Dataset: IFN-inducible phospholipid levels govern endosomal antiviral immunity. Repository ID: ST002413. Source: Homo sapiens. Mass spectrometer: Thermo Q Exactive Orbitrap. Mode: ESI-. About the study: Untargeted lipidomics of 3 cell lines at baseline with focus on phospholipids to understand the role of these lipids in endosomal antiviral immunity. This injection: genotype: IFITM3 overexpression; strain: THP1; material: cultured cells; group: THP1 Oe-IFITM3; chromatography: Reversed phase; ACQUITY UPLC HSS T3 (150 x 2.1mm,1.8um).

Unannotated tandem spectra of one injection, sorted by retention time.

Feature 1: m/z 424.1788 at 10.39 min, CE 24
339.202 / 100
61.987 / 41
92.076 / 40
116.927 / 36
340.203 / 29
92.071 / 24
341.223 / 19
145.134 / 15
313.861 / 14

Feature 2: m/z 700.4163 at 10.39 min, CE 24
61.987 / 100
283.267 / 19
255.232 / 14
408.762 / 13
92.075 / 12
178.209 / 11
493.127 / 11
209.021 / 10

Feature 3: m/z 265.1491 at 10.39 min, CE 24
265.149 / 100
61.987 / 23
96.959 / 17
180.033 / 16
211.992 / 15
198.026 / 14

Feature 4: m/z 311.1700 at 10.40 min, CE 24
311.170 / 100
309.281 / 10
183.010 / 1
61.987 / 1

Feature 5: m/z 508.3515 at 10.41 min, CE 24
61.987 / 100
59.012 / 45
92.074 / 19
266.811 / 10
146.966 / 9
271.843 / 8
77.056 / 7
57.039 / 7
75.044 / 7
50.027 / 7

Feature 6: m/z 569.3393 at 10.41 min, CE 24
391.235 / 100
61.987 / 31
392.237 / 21
121.029 / 20
160.915 / 18

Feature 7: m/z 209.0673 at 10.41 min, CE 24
61.987 / 100
209.068 / 98
191.056 / 52
76.969 / 34
127.000 / 29
59.012 / 24
119.962 / 23
68.088 / 20
89.925 / 18
58.058 / 17

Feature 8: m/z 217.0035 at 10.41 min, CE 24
171.885 / 100
61.987 / 72
59.013 / 39
170.887 / 25
174.992 / 22
215.010 / 18
217.003 / 18
125.891 / 14
116.928 / 9
92.076 / 9

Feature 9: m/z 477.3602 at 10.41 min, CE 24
59.012 / 100
92.074 / 69
325.186 / 36
328.713 / 30
287.104 / 30
454.914 / 28
334.197 / 27
50.946 / 24

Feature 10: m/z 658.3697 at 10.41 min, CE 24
61.987 / 100
304.684 / 15
325.184 / 15
385.190 / 15
92.076 / 14
552.926 / 14
83.023 / 13
155.125 / 13
57.895 / 11

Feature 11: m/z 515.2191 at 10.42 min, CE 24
383.119 / 100
61.987 / 34
384.122 / 26
321.482 / 20
98.693 / 18
132.360 / 17
64.377 / 16
55.513 / 15
51.615 / 13

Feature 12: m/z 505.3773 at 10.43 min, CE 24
59.013 / 100
459.328 / 11
445.354 / 5
460.332 / 5
61.987 / 5
92.076 / 4
408.043 / 4

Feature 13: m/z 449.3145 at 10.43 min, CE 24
61.987 / 100
92.075 / 52
143.991 / 34
411.283 / 26
256.234 / 24
243.300 / 24
406.835 / 23

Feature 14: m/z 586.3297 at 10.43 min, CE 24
61.987 / 100
92.075 / 6
274.013 / 6
476.957 / 6
122.085 / 6
303.329 / 6
330.928 / 6
225.922 / 5

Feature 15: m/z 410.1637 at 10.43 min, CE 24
325.185 / 100
92.076 / 29
391.234 / 20
326.186 / 17
61.987 / 15
87.089 / 11
92.071 / 10
57.034 / 10
219.062 / 9
70.062 / 8

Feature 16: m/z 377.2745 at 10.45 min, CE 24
254.130 / 100
302.633 / 96
189.528 / 90
125.644 / 87
62.879 / 85
69.426 / 84
62.643 / 82

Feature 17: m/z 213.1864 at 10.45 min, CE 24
213.186 / 100
61.987 / 21
180.033 / 13
167.872 / 13
168.989 / 10
197.991 / 9
92.073 / 8
59.012 / 5

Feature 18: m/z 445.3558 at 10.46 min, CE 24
445.355 / 100
325.184 / 88
59.012 / 88
402.219 / 74
233.229 / 56
178.879 / 56
61.035 / 42
75.930 / 38
54.001 / 34

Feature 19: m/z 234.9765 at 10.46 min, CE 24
59.013 / 100
233.154 / 7
234.977 / 6
207.954 / 5
191.984 / 4
182.805 / 4
223.976 / 4
207.873 / 3

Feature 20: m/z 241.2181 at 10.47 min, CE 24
241.218 / 100
61.987 / 21
59.012 / 4
225.052 / 4
154.992 / 3

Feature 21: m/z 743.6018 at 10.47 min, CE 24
459.329 / 100
279.234 / 39
460.332 / 32
283.265 / 30
253.218 / 21
479.026 / 15
286.970 / 14
522.015 / 14
504.205 / 14
657.085 / 14
439.053 / 13
52.029 / 13
75.057 / 11
55.938 / 11

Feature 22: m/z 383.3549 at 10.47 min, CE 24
59.013 / 100
383.355 / 83
297.154 / 34
325.184 / 32
323.155 / 27
61.987 / 26
113.023 / 23
69.033 / 22
92.075 / 19
51.074 / 10
58.065 / 9

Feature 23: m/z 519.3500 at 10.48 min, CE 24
459.328 / 100
460.333 / 63
92.076 / 50
92.072 / 49
411.250 / 38
348.659 / 36
61.987 / 35
219.867 / 35
339.199 / 34

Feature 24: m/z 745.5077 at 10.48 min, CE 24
253.217 / 100
281.250 / 88
459.328 / 60
460.330 / 22
92.073 / 22
579.804 / 16
250.075 / 16
359.442 / 16
73.039 / 15

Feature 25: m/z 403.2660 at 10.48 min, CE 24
403.263 / 100
92.077 / 24
61.987 / 20
92.072 / 19
146.965 / 18

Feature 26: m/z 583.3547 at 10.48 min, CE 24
391.235 / 100
556.572 / 25
179.971 / 23
166.973 / 22
61.993 / 22
56.982 / 22

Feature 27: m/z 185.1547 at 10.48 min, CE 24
185.154 / 100
61.987 / 46
115.920 / 40
116.927 / 22
92.077 / 21
59.013 / 21
100.932 / 16
92.072 / 16
141.091 / 14

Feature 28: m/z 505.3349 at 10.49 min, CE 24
459.328 / 100
59.013 / 83
460.332 / 36
445.355 / 5
51.037 / 5
459.264 / 5
61.987 / 3
69.014 / 2

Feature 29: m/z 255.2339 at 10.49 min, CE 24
255.234 / 100
253.218 / 1

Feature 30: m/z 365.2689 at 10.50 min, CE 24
283.265 / 100
297.153 / 26
284.267 / 18
59.012 / 17
61.987 / 14
146.965 / 13
365.268 / 11
99.892 / 10

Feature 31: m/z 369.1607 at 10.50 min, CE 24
61.987 / 100
311.169 / 20
292.740 / 14
364.986 / 13
316.370 / 13
199.209 / 11
51.912 / 9

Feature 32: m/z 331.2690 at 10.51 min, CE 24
331.269 / 100
92.075 / 36
170.181 / 18
112.984 / 17
63.009 / 16
66.040 / 15

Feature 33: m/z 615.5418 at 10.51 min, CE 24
283.265 / 100
61.987 / 27
92.077 / 14
92.072 / 14
162.036 / 13
284.269 / 13
287.799 / 11
584.358 / 11
178.037 / 10
133.145 / 10
102.873 / 10

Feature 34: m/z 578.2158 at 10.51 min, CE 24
61.987 / 100
500.243 / 17
231.997 / 16
180.187 / 14
128.865 / 14
103.105 / 14

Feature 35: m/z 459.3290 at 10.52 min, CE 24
459.328 / 100
51.038 / 5
51.035 / 1
61.987 / 1
205.845 / 1
434.974 / 1
129.871 / 1
127.897 / 1
55.939 / 1

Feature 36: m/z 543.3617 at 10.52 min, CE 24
83.024 / 100
61.987 / 47
169.789 / 9
181.032 / 9

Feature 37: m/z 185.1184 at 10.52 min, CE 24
185.118 / 100
115.920 / 61
59.013 / 31
61.987 / 30
92.074 / 30
135.943 / 23

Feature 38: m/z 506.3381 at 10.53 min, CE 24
59.013 / 100
459.329 / 59
460.332 / 30
461.337 / 8
445.355 / 8
315.127 / 4

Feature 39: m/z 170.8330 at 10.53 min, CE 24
170.833 / 100
125.891 / 29
61.987 / 25
168.836 / 23
127.112 / 18
59.012 / 12
168.989 / 12
127.075 / 8
169.123 / 8
169.087 / 7
102.956 / 7
89.023 / 6
130.086 / 6
57.033 / 5

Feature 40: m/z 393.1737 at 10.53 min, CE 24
59.013 / 100
325.185 / 20
311.170 / 13
61.987 / 12
60.016 / 4
259.098 / 3
247.929 / 2
340.167 / 2

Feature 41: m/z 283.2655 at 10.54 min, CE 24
283.265 / 100
281.249 / 3

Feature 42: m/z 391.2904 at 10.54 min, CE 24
59.013 / 100

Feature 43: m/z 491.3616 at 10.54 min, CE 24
92.076 / 100
460.049 / 76
84.883 / 60
93.121 / 60
69.957 / 60

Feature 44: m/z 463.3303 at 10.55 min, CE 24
59.013 / 100
61.987 / 39
461.335 / 24
311.169 / 9
146.966 / 7
92.076 / 7
240.875 / 6
61.937 / 6
314.220 / 6

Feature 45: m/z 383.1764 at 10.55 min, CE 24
59.013 / 100
297.153 / 45
113.023 / 37
325.184 / 28
61.987 / 27
323.155 / 23
69.033 / 20
106.029 / 16
92.073 / 14
90.915 / 12
106.912 / 11
79.946 / 10

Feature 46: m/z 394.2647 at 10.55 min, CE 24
59.013 / 100
325.185 / 69
311.169 / 55
61.987 / 46
326.191 / 12
292.107 / 12
60.016 / 11
57.030 / 9
61.926 / 7

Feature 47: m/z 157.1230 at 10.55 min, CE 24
115.920 / 100
157.123 / 43
100.932 / 30
113.925 / 24
98.938 / 7
116.927 / 6
57.974 / 5
59.012 / 5
113.096 / 5
89.023 / 4
61.987 / 3
97.064 / 2
71.930 / 2
116.070 / 2

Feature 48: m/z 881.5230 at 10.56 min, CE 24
881.515 / 100
241.013 / 66
255.231 / 32
305.761 / 28
223.001 / 27
281.249 / 26

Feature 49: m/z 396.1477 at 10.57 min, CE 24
311.169 / 100
61.987 / 32
92.075 / 20
312.174 / 18
339.201 / 15
145.116 / 7
268.164 / 7

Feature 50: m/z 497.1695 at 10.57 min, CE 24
497.170 / 100
61.987 / 47
92.073 / 31
396.276 / 22
54.905 / 22
171.982 / 20

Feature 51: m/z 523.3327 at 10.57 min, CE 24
391.234 / 100
61.987 / 88
392.238 / 27
408.121 / 17
157.098 / 17
92.077 / 17
311.240 / 17
105.138 / 16
323.783 / 16
57.017 / 15
87.998 / 14

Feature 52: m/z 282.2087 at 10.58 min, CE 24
282.209 / 100
97.015 / 38
61.987 / 38
269.029 / 35
278.923 / 29
137.173 / 28
207.083 / 27
149.161 / 26

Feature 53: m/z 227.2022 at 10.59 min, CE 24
227.202 / 100
61.987 / 21
59.012 / 6
92.074 / 6
225.185 / 5
195.219 / 3
50.016 / 3

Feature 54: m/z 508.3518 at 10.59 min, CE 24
61.987 / 100
59.012 / 41
92.076 / 15
460.332 / 14
327.061 / 9
105.885 / 7

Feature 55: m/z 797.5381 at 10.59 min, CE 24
305.250 / 100
281.250 / 94
797.533 / 17
306.253 / 14
158.975 / 11
282.251 / 10
143.102 / 9
92.940 / 9
122.949 / 9
256.963 / 8
55.907 / 8
178.985 / 8
86.874 / 7

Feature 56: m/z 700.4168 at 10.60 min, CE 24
61.987 / 100
92.077 / 19
92.072 / 14
255.233 / 12
372.091 / 10
341.874 / 10
309.173 / 10
85.022 / 8

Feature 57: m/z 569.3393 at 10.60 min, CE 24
391.235 / 100
392.237 / 34
325.185 / 21
523.331 / 21
83.023 / 18
69.971 / 16
89.980 / 16
141.086 / 15
65.901 / 14

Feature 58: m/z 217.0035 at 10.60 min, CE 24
171.885 / 100
61.987 / 67
170.887 / 41
59.012 / 40
174.992 / 19
215.010 / 19
217.004 / 17
125.891 / 12
116.927 / 9
128.993 / 7
57.000 / 5

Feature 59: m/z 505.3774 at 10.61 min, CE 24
59.013 / 100
459.330 / 27
460.334 / 11
445.354 / 8
503.130 / 3
92.074 / 3
61.987 / 3
486.212 / 3
226.879 / 3

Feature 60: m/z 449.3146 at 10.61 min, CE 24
61.987 / 100
92.076 / 91
379.218 / 51
234.992 / 49
54.921 / 41

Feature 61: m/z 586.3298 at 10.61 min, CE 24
61.987 / 100
255.235 / 9
536.932 / 6
486.265 / 5
341.229 / 5
524.332 / 5
81.882 / 5
218.951 / 5
146.827 / 5

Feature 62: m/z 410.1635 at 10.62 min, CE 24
325.185 / 100
326.189 / 33
61.987 / 19
92.072 / 16
92.077 / 15
241.218 / 13
346.745 / 12
136.022 / 11
198.937 / 10
80.921 / 9

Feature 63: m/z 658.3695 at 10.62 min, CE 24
61.987 / 100
181.118 / 11
117.888 / 9
406.197 / 9
120.049 / 9

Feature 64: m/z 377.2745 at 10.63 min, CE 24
92.073 / 100
61.987 / 95
148.042 / 85
254.248 / 74
175.032 / 65
84.911 / 59

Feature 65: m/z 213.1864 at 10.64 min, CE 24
213.186 / 100
61.987 / 33
168.989 / 16
197.992 / 14
92.076 / 10
167.872 / 8
83.024 / 7
93.097 / 6
129.042 / 6
75.880 / 6

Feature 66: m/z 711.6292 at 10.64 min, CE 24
61.987 / 100
92.074 / 24
573.825 / 14
402.014 / 13
261.210 / 12

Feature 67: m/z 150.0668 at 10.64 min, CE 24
83.024 / 100
65.997 / 84
61.987 / 63
63.991 / 59
65.013 / 57
91.930 / 39
136.016 / 39
150.066 / 36
106.132 / 27
92.075 / 26

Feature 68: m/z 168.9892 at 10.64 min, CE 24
83.024 / 100
61.987 / 67
168.989 / 46
59.013 / 15
145.168 / 11
164.845 / 11
75.036 / 10

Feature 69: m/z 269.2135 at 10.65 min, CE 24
269.214 / 100
59.013 / 96
170.818 / 17
267.233 / 17

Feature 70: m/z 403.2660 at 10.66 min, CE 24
403.264 / 100
61.987 / 28
269.035 / 19
164.076 / 14
96.979 / 13
203.086 / 12
178.064 / 12
56.941 / 12
154.194 / 11

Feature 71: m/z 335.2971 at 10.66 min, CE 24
335.296 / 100
92.075 / 41
61.987 / 17
324.404 / 17
279.915 / 16
155.060 / 14
54.916 / 12
55.087 / 12

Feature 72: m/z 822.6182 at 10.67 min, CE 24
61.987 / 100
709.935 / 14
681.636 / 13
652.352 / 13
281.251 / 12
238.912 / 12
232.966 / 12
679.692 / 12
92.077 / 12
70.086 / 11
247.921 / 11

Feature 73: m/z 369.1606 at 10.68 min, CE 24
61.987 / 100
311.171 / 47
81.975 / 16
51.904 / 13

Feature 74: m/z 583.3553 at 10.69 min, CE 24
391.235 / 100
567.239 / 33
107.818 / 32
166.453 / 31
164.363 / 26
88.515 / 25
76.517 / 24
57.948 / 23
57.327 / 21

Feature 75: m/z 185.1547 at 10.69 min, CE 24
185.154 / 100
61.987 / 30
115.920 / 23
92.074 / 20
59.012 / 20
116.927 / 12
106.126 / 9

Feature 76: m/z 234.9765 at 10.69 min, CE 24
59.013 / 100
191.984 / 7
61.987 / 4
233.154 / 4
97.905 / 3
77.928 / 3
56.938 / 3

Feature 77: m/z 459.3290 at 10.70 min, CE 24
459.328 / 100
51.038 / 4
92.074 / 2
51.035 / 1
61.987 / 1
170.939 / 1
311.172 / 1
139.073 / 1
344.984 / 1

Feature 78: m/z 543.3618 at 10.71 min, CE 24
83.024 / 100
61.987 / 28
92.075 / 12
521.612 / 11
351.092 / 10
250.215 / 9
275.275 / 8

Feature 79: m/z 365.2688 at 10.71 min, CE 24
283.265 / 100
297.154 / 55
61.987 / 23
284.269 / 20
339.846 / 18
92.073 / 15
88.864 / 15

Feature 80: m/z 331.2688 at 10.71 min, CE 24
331.268 / 100
92.072 / 38
92.077 / 31
290.006 / 16
183.136 / 16

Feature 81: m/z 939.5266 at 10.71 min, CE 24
857.514 / 100
858.520 / 53
241.013 / 38
92.076 / 29
774.202 / 25
804.848 / 24
617.319 / 24
725.409 / 23
595.488 / 22
233.869 / 20
106.985 / 19

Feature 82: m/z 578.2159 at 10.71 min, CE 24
61.987 / 100
131.077 / 13
178.113 / 12
185.908 / 11
166.102 / 10

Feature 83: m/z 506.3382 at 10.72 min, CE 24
59.013 / 100
459.328 / 28
460.331 / 13
445.353 / 8
314.319 / 3
61.987 / 3
305.371 / 3
421.416 / 3
377.037 / 3
300.848 / 3

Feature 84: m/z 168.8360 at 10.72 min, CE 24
168.836 / 100
61.987 / 85
83.024 / 74
132.867 / 18
134.864 / 18
125.096 / 15
59.012 / 11

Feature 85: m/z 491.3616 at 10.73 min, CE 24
92.076 / 100
61.987 / 77
252.075 / 49
134.902 / 47
134.912 / 45

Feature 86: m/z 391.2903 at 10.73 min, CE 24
59.013 / 100
60.016 / 3

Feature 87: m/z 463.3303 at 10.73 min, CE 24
59.013 / 100
61.987 / 40
461.336 / 16
198.994 / 9
92.076 / 8
107.039 / 7
403.207 / 6
148.032 / 6
88.948 / 6

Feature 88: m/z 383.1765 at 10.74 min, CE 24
59.013 / 100
297.154 / 44
61.987 / 27
325.185 / 25
323.156 / 24
83.049 / 20
92.073 / 18
308.260 / 11
51.946 / 8

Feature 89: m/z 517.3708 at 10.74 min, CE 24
92.073 / 100
517.372 / 91
178.898 / 41
383.121 / 40
385.121 / 39
61.987 / 37
171.836 / 33
497.183 / 33
176.893 / 31
80.976 / 28
51.065 / 28

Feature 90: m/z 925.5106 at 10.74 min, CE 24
857.512 / 100
92.075 / 48
605.792 / 33
611.774 / 31

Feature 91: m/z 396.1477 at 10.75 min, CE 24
311.169 / 100
61.987 / 50
312.173 / 31
83.049 / 27
59.012 / 17
339.202 / 13
396.143 / 11
103.076 / 10
121.143 / 8
92.074 / 8
